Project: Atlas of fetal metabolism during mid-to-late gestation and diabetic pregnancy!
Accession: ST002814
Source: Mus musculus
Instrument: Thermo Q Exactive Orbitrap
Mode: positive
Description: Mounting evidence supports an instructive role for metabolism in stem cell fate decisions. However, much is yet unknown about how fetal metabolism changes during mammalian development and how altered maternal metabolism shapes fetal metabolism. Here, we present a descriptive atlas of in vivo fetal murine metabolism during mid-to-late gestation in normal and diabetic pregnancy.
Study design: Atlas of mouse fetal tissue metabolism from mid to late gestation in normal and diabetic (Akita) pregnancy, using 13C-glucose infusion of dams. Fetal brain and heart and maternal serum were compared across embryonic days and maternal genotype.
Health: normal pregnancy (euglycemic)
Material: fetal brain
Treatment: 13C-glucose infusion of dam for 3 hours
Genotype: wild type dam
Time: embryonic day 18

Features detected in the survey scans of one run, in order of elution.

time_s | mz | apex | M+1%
14 | 331.1719 | 6.5e3 | -
14 | 190.1160 | 4.3e3 | -
18 | 212.1262 | 4.2e4 | -
18 | 253.0581 | 4.7e3 | -
18 | 219.1946 | 4.6e3 | -
18 | 254.1488 | 4.5e3 | -
18 | 118.0905 | 4.3e3 | -
21 | 237.1841 | 5.6e3 | -
24 | 134.0807 | 5.4e3 | -
24 | 232.1898 | 5.3e3 | -
24 | 196.1172 | 5.1e3 | -
24 | 215.1380 | 5.0e3 | -
24 | 218.1096 | 4.3e3 | -
28 | 212.0502 | 1.5e4 | -
28 | 141.0653 | 4.8e3 | -
28 | 298.2726 | 4.5e3 | -
31 | 229.1257 | 4.8e3 | -
31 | 268.1027 | 4.1e3 | -
34 | 212.0587 | 4.7e4 | -
34 | 424.3608 | 5.4e3 | -
34 | 208.9339 | 5.4e3 | -
34 | 184.9654 | 5.0e3 | -
34 | 224.0906 | 5.0e3 | -
41 | 211.8485 | 6.2e3 | -
48 | 366.2086 | 5.5e3 | -
48 | 305.2498 | 5.2e3 | -
51 | 212.1790 | 1.5e4 | -
51 | 155.1173 | 4.9e3 | -
55 | 262.1229 | 5.7e3 | -
55 | 134.0807 | 5.3e3 | -
55 | 240.1348 | 5.0e3 | -
58 | 627.1118 | 4.8e3 | -
58 | 283.1016 | 4.3e3 | -
58 | 209.1528 | 4.1e3 | -
61 | 404.1802 | 6.0e3 | -
61 | 232.1897 | 4.7e3 | -
61 | 211.1433 | 4.2e3 | -
65 | 141.0653 | 5.4e3 | -
65 | 152.0700 | 4.7e3 | -
65 | 161.1166 | 4.5e3 | -
68 | 212.1291 | 5.2e4 | -
68 | 340.1204 | 5.4e3 | -
68 | 234.1152 | 5.4e3 | -
72 | 212.0114 | 2.9e4 | -
72 | 370.1841 | 5.4e3 | -
72 | 371.0277 | 5.2e3 | -
72 | 238.1986 | 4.7e3 | -
75 | 194.1533 | 6.7e3 | -
78 | 212.0611 | 5.2e4 | -
88 | 740.5187 | 1.6e5 | -
88 | 536.1641 | 1.5e5 | -
91 | 89.6177 | 1.6e5 | -
91 | 570.4551 | 1.5e5 | -
91 | 84.3960 | 1.4e5 | -
91 | 87.0626 | 1.3e5 | -
94 | 81.6178 | 1.5e5 | -
97 | 611.5333 | 1.8e5 | -
97 | 261.2202 | 1.6e5 | -
97 | 308.2936 | 1.4e5 | -
97 | 97.1002 | 1.2e5 | -
100 | 579.5429 | 1.8e5 | -
100 | 199.1684 | 1.7e5 | -
100 | 718.5710 | 1.6e5 | -
100 | 149.1319 | 1.4e5 | -
100 | 71.0842 | 1.1e5 | -
103 | 135.1163 | 1.5e5 | -
103 | 270.2780 | 1.5e5 | -
103 | 280.2325 | 1.5e5 | -
103 | 78.6148 | 1.1e5 | -
106 | 330.2622 | 1.8e5 | -
106 | 256.2487 | 1.4e5 | -
106 | 246.2289 | 1.2e5 | -
106 | 79.0216 | 1.1e5 | -
106 | 280.1617 | 1.1e5 | -
109 | 210.1480 | 1.8e5 | -
109 | 187.1257 | 1.2e5 | -
112 | 218.1379 | 1.8e5 | -
112 | 266.2047 | 1.3e5 | -
112 | 228.1585 | 1.1e5 | -
112 | 149.1168 | 9.5e4 | -
112 | 221.1641 | 9.1e4 | -
115 | 188.1640 | 1.8e5 | -
115 | 290.1946 | 1.3e5 | -
115 | 117.0908 | 8.2e4 | -
118 | 158.1170 | 1.6e5 | -
118 | 221.1690 | 1.5e5 | -
118 | 186.1118 | 1.1e5 | -
118 | 176.1274 | 1.1e5 | -
118 | 256.1538 | 8.7e4 | -
120 | 139.1113 | 1.7e5 | -
120 | 121.1009 | 1.5e5 | -
120 | 244.1537 | 1.5e5 | -
120 | 216.1588 | 1.5e5 | -
120 | 171.1011 | 1.5e5 | -
120 | 203.1383 | 1.4e5 | -
120 | 196.0962 | 1.1e5 | -
120 | 100.0758 | 1.0e5 | -
120 | 169.0853 | 9.9e4 | -
120 | 130.0859 | 6.5e4 | -
120 | 299.2476 | 4.6e4 | -
124 | 192.1895 | 6.5e4 | -
124 | 142.0858 | 5.2e4 | -
127 | 383.3254 | 1.7e5 | 24
127 | 194.1169 | 1.4e5 | -
127 | 282.3160 | 1.2e5 | -
127 | 280.3171 | 1.2e5 | -
127 | 283.3366 | 1.1e5 | -
127 | 125.0706 | 9.7e4 | -
127 | 585.5304 | 9.2e4 | -
127 | 563.7005 | 7.1e4 | -
127 | 257.1483 | 5.8e4 | -
127 | 172.1519 | 4.7e4 | -
127 | 518.3197 | 4.3e4 | -
130 | 462.2957 | 1.3e5 | -
130 | 340.3309 | 8.2e4 | -
130 | 164.0663 | 5.9e4 | -
130 | 159.1010 | 5.5e4 | -
130 | 207.1234 | 3.5e4 | -
130 | 768.5512 | 3.4e4 | -
133 | 151.0960 | 1.7e5 | -
133 | 168.1224 | 1.3e5 | -
133 | 579.3665 | 5.1e4 | -
133 | 180.0648 | 5.0e4 | -
133 | 432.2361 | 3.9e4 | -
133 | 202.0523 | 3.3e4 | -
136 | 212.1050 | 5.4e4 | -
136 | 174.0214 | 4.7e4 | -
136 | 171.1200 | 3.8e4 | -
136 | 133.0790 | 2.3e4 | -
140 | 208.1537 | 1.4e5 | -
140 | 161.0915 | 4.6e4 | -
140 | 223.0955 | 3.2e4 | -
140 | 206.0839 | 2.9e4 | -
143 | 86.0603 | 8.7e4 | -
146 | 383.2157 | 5.8e4 | -
146 | 155.0809 | 2.8e4 | -
146 | 212.0323 | 2.7e4 | -
146 | 208.0962 | 2.5e4 | -
149 | 176.0370 | 7.1e4 | -
149 | 332.3297 | 7.0e4 | -
149 | 127.0499 | 4.9e4 | -
149 | 509.1826 | 4.6e4 | -
149 | 476.1652 | 4.1e4 | -
149 | 265.0785 | 2.5e4 | -
149 | 269.1485 | 1.7e4 | -
149 | 199.1071 | 1.7e4 | -
152 | 282.3084 | 4.9e4 | -
152 | 243.0966 | 3.4e4 | -
155 | 154.9897 | 1.3e5 | -
155 | 160.0963 | 1.1e5 | -
155 | 190.0492 | 7.5e4 | -
155 | 404.3255 | 6.0e4 | -
155 | 123.0702 | 3.5e4 | -
155 | 175.0472 | 2.2e4 | -
155 | 189.1479 | 2.1e4 | -
155 | 177.0653 | 1.9e4 | -
158 | 234.1327 | 1.1e5 | -
158 | 150.0578 | 7.8e4 | -
158 | 282.1499 | 6.6e4 | -
158 | 212.1290 | 6.1e4 | -
158 | 154.0492 | 5.2e4 | -
158 | 124.0521 | 2.8e4 | -
158 | 836.5404 | 1.8e4 | -
158 | 136.0389 | 1.7e4 | -
162 | 147.0759 | 4.2e4 | -
162 | 434.3337 | 1.9e4 | -
162 | 257.1679 | 1.7e4 | -
162 | 159.0759 | 1.5e4 | -
162 | 260.1482 | 1.2e4 | -
165 | 445.1631 | 1.0e5 | -
165 | 148.0223 | 4.1e4 | -
165 | 271.0735 | 3.4e4 | -
165 | 203.1828 | 3.3e4 | -
165 | 148.0333 | 1.9e4 | -
165 | 145.0967 | 1.7e4 | -
165 | 177.0540 | 1.6e4 | -
168 | 144.0650 | 9.4e4 | -
168 | 139.0497 | 9.2e4 | -
168 | 241.1037 | 3.6e4 | -
168 | 216.0658 | 3.1e4 | -
168 | 297.1433 | 2.6e4 | -
168 | 170.0919 | 2.5e4 | -
168 | 167.0731 | 2.1e4 | -
168 | 251.0534 | 2.1e4 | -
168 | 233.0913 | 2.0e4 | -
168 | 169.1330 | 1.9e4 | -
168 | 261.1436 | 1.7e4 | -
168 | 224.1272 | 1.7e4 | -
168 | 194.0976 | 1.4e4 | -
168 | 272.1491 | 1.3e4 | -
168 | 296.0502 | 1.1e4 | -
171 | 212.0860 | 8.9e4 | -
171 | 266.1377 | 7.9e4 | 16
171 | 189.1228 | 5.4e4 | -
171 | 256.0579 | 5.1e4 | -
171 | 115.0501 | 3.7e4 | -
171 | 159.0136 | 2.5e4 | -
171 | 269.1598 | 1.9e4 | -
171 | 121.0395 | 1.8e4 | -
171 | 215.0759 | 1.6e4 | -
174 | 147.0299 | 4.9e4 | -
174 | 212.0576 | 4.6e4 | -
174 | 236.1669 | 2.6e4 | -
178 | 286.1021 | 1.1e5 | 13
178 | 168.0650 | 1.0e5 | -
178 | 169.0602 | 7.2e4 | -
178 | 308.0833 | 2.2e4 | -
178 | 191.1272 | 1.5e4 | -
178 | 178.9856 | 1.4e4 | -
178 | 180.0439 | 1.3e4 | -
181 | 219.1331 | 6.6e4 | -
181 | 309.3250 | 4.4e4 | 30
181 | 462.1496 | 4.2e4 | -
181 | 154.0605 | 4.0e4 | -
181 | 260.1595 | 2.7e4 | -
181 | 150.0545 | 2.5e4 | -
181 | 168.1014 | 2.3e4 | -
181 | 109.0318 | 1.7e4 | -
181 | 118.1225 | 1.6e4 | -
181 | 275.0899 | 1.2e4 | -
181 | 117.0657 | 1.1e4 | -
184 | 206.0805 | 1.8e5 | 9
184 | 116.0705 | 7.0e4 | -
184 | 224.0908 | 6.7e4 | -
184 | 377.1439 | 2.9e4 | -
184 | 223.1070 | 2.8e4 | -
184 | 305.0843 | 2.6e4 | -
184 | 148.1327 | 2.2e4 | -
184 | 164.0370 | 2.2e4 | -
184 | 113.0709 | 2.1e4 | -
184 | 229.0811 | 1.8e4 | -
184 | 193.0012 | 1.6e4 | -
184 | 170.0806 | 1.6e4 | -
184 | 180.0868 | 1.5e4 | -
184 | 231.1231 | 1.2e4 | -
187 | 254.1011 | 3.2e4 | -
187 | 325.1420 | 1.1e4 | -
187 | 185.1530 | 9.9e3 | -
187 | 213.1840 | 8.7e3 | -
191 | 316.1491 | 1.5e4 | -
191 | 274.2729 | 1.3e4 | -
194 | 220.1084 | 1.1e5 | -
194 | 312.1288 | 8.5e4 | 17
194 | 240.1010 | 3.5e4 | -
194 | 165.0857 | 2.6e4 | -
194 | 206.0475 | 1.7e4 | -
194 | 339.6198 | 1.6e4 | -
194 | 122.0599 | 1.1e4 | -
197 | 258.0727 | 1.5e5 | -
197 | 212.0902 | 1.4e5 | -
197 | 220.0295 | 6.6e4 | -
197 | 276.1946 | 4.5e4 | -
197 | 220.1026 | 4.4e4 | -
197 | 164.0912 | 2.1e4 | -
197 | 260.0709 | 1.3e4 | -
197 | 412.2036 | 1.2e4 | -
197 | 181.1217 | 1.1e4 | -
197 | 229.1984 | 9.4e3 | -
201 | 220.0922 | 3.8e4 | -
201 | 220.1598 | 3.7e4 | -
201 | 113.0345 | 3.4e4 | -
201 | 220.0994 | 2.5e4 | -
201 | 365.2052 | 2.4e4 | -
201 | 311.1257 | 1.7e4 | -
201 | 178.0350 | 1.5e4 | -
201 | 220.1813 | 1.2e4 | -
204 | 453.1857 | 1.6e5 | 17
204 | 256.1645 | 1.1e5 | -
204 | 220.0814 | 9.2e4 | 10
204 | 220.1506 | 9.0e4 | -
204 | 276.1794 | 6.5e4 | -
204 | 220.1262 | 5.6e4 | -
204 | 150.1120 | 5.2e4 | -
204 | 264.0807 | 4.7e4 | -
204 | 217.1176 | 4.3e4 | -
204 | 281.2938 | 4.2e4 | -
204 | 217.0814 | 3.9e4 | -
204 | 220.0723 | 3.5e4 | -
204 | 434.0368 | 1.8e4 | -
204 | 236.1118 | 1.8e4 | -
204 | 475.1679 | 1.7e4 | -
204 | 136.0753 | 1.6e4 | -
204 | 480.2294 | 1.6e4 | -
204 | 297.1585 | 1.0e4 | -
204 | 271.2256 | 8.4e3 | -
207 | 461.2085 | 1.5e5 | 22
207 | 400.2425 | 1.1e5 | -
207 | 184.0962 | 1.0e5 | -
207 | 246.1133 | 9.2e4 | -
207 | 479.1900 | 4.5e4 | 26
207 | 257.1119 | 4.0e4 | -
207 | 235.1167 | 2.9e4 | -
207 | 212.0644 | 2.8e4 | -
207 | 98.0232 | 2.4e4 | -
207 | 178.0527 | 2.2e4 | -
207 | 346.0719 | 1.9e4 | -
207 | 175.1072 | 1.8e4 | -
207 | 415.2095 | 1.7e4 | -
207 | 259.0762 | 1.7e4 | -
207 | 290.2675 | 1.6e4 | -
207 | 468.2419 | 1.6e4 | -
207 | 239.1747 | 1.4e4 | -
207 | 191.1020 | 1.3e4 | -
207 | 251.0765 | 1.3e4 | -
207 | 154.0858 | 1.3e4 | -
207 | 172.0599 | 1.3e4 | -
207 | 273.1433 | 1.3e4 | -
207 | 282.2205 | 1.3e4 | -
207 | 265.1747 | 1.3e4 | -
207 | 174.1271 | 1.2e4 | -
207 | 269.0997 | 1.2e4 | -
207 | 314.1780 | 1.2e4 | -
207 | 331.0008 | 1.1e4 | -
207 | 330.2011 | 1.0e4 | -
207 | 241.0851 | 1.0e4 | -
210 | 220.1283 | 9.1e4 | -
210 | 220.1314 | 4.2e4 | -
210 | 212.0745 | 3.6e4 | -
210 | 245.1173 | 2.0e4 | -
210 | 213.1589 | 1.7e4 | -
210 | 227.1015 | 1.5e4 | -
210 | 255.1440 | 1.5e4 | -
210 | 388.1947 | 9.1e3 | -
213 | 90.0553 | 6.2e4 | -
213 | 324.0901 | 5.2e4 | -
213 | 390.2217 | 3.9e4 | -
213 | 212.1088 | 3.1e4 | -
213 | 143.0698 | 1.9e4 | -
213 | 135.0752 | 1.8e4 | -
213 | 227.0884 | 1.6e4 | -
213 | 212.1392 | 1.6e4 | -
213 | 225.1222 | 1.3e4 | -
213 | 274.1637 | 1.2e4 | -
217 | 146.0807 | 1.2e5 | 11
217 | 114.0547 | 1.1e5 | -
217 | 240.1414 | 6.6e4 | -
217 | 245.0944 | 6.5e4 | -
217 | 182.0555 | 5.1e4 | -
217 | 220.0328 | 4.4e4 | -
217 | 195.0960 | 2.0e4 | -
217 | 427.1535 | 1.8e4 | -
217 | 200.1639 | 1.5e4 | -
217 | 424.1840 | 1.4e4 | -
217 | 271.0913 | 1.2e4 | -
217 | 277.0939 | 1.0e4 | -
220 | 245.1485 | 1.7e5 | 14
220 | 171.0758 | 1.2e5 | 9
220 | 192.0859 | 9.8e4 | 19
220 | 190.0139 | 7.9e4 | -
220 | 211.9957 | 7.2e4 | -
220 | 220.0783 | 6.4e4 | -
220 | 185.0585 | 5.7e4 | -
220 | 182.0475 | 5.7e4 | -
220 | 200.0912 | 5.5e4 | -
220 | 212.0118 | 5.5e4 | -
220 | 242.1118 | 5.2e4 | -
220 | 342.2006 | 5.1e4 | -
220 | 169.0853 | 4.8e4 | -
220 | 234.9815 | 3.1e4 | -
220 | 139.0419 | 3.1e4 | -
220 | 174.0754 | 2.6e4 | -
220 | 126.0659 | 2.6e4 | -
220 | 205.1178 | 2.3e4 | -
220 | 346.1593 | 1.6e4 | -
220 | 151.0861 | 1.6e4 | -
220 | 176.0700 | 1.5e4 | -
220 | 209.0585 | 1.5e4 | -
220 | 317.1527 | 1.4e4 | -
220 | 355.1707 | 1.4e4 | -
220 | 170.0386 | 1.3e4 | -
220 | 227.2110 | 1.3e4 | -
220 | 235.1684 | 1.3e4 | -
220 | 279.1004 | 1.2e4 | -
223 | 401.1005 | 5.8e4 | -
223 | 218.1016 | 5.4e4 | -
223 | 220.1439 | 4.7e4 | -
223 | 126.0217 | 3.6e4 | -
223 | 246.1326 | 3.2e4 | -
223 | 186.0753 | 2.4e4 | -
223 | 137.0584 | 1.8e4 | -
223 | 293.0763 | 1.4e4 | -
223 | 431.1052 | 1.3e4 | -
223 | 188.0370 | 1.3e4 | -
223 | 170.0277 | 1.1e4 | -
226 | 114.0550 | 1.5e5 | -
226 | 215.1383 | 7.8e4 | -
226 | 258.1690 | 2.8e4 | -
226 | 300.2883 | 1.9e4 | -
226 | 414.1250 | 1.5e4 | -
226 | 227.9695 | 1.5e4 | -
226 | 214.0679 | 1.3e4 | -
226 | 246.0969 | 1.3e4 | -
229 | 333.1754 | 7.8e4 | -
229 | 114.0331 | 4.2e4 | -
229 | 136.0478 | 4.0e4 | -
229 | 152.0562 | 1.9e4 | -
233 | 219.1412 | 1.4e5 | -
233 | 325.1525 | 1.1e5 | -
233 | 115.0865 | 6.5e4 | -
233 | 227.1239 | 5.4e4 | -
